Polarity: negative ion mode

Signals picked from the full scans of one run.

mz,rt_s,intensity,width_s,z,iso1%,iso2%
1145.848,1022,4.9e1,5,-,-,-
1240.892,1022,4.2e1,3,-,-,-
1081.820,1022,1.9e1,4,-,-,-
725.524,1022,7.0e1,7,-,-,-
1104.856,1022,6.7e1,6,-,-,-
871.666,1022,5.9e1,13,1,64,-
951.769,1022,5.6e1,10,-,-,-
984.777,1022,4.9e1,5,-,-,-
453.337,1022,4.3e1,12,-,-,-
909.528,1022,3.2e1,3,-,-,-
1025.806,1022,2.6e1,5,-,-,-
1088.809,1022,2.5e1,5,-,-,-
1281.946,1022,2.5e1,8,-,-,-
822.642,1022,2.4e1,5,-,-,-
1213.882,1022,2.3e1,5,-,-,-
1011.789,1023,7.2e1,8,1,94,-
1161.861,1023,6.7e1,21,1,95,-
670.526,1023,6.6e1,8,-,-,-
1129.833,1023,5.6e1,5,-,-,-
1177.848,1023,4.9e1,6,-,-,-
574.447,1023,4.7e1,5,-,-,-
899.684,1023,4.5e1,4,-,-,-
1254.917,1023,4.5e1,4,-,-,-
1198.918,1023,4.3e1,4,-,-,-
935.574,1023,4.0e1,4,-,-,-
1351.995,1023,3.3e1,6,-,-,-
1170.833,1023,3.1e1,8,-,-,-
529.436,1023,2.4e1,5,-,-,-
923.711,1023,5.5e1,5,1,79,-
1101.843,1023,5.0e1,4,-,-,-
832.605,1023,4.4e1,5,-,-,-
1153.861,1023,4.4e1,4,-,-,-
1020.768,1023,2.9e1,3,-,-,-
1457.023,1023,2.4e1,5,-,-,-
201.863,1023,2.4e1,11,-,-,-
1295.916,1023,2.0e1,5,-,-,-
101.935,1024,6.6e1,37,-,-,-
1078.812,1024,6.5e1,16,-,-,-
134.900,1024,6.1e1,12,-,-,-
1036.776,1024,5.5e1,6,-,-,-
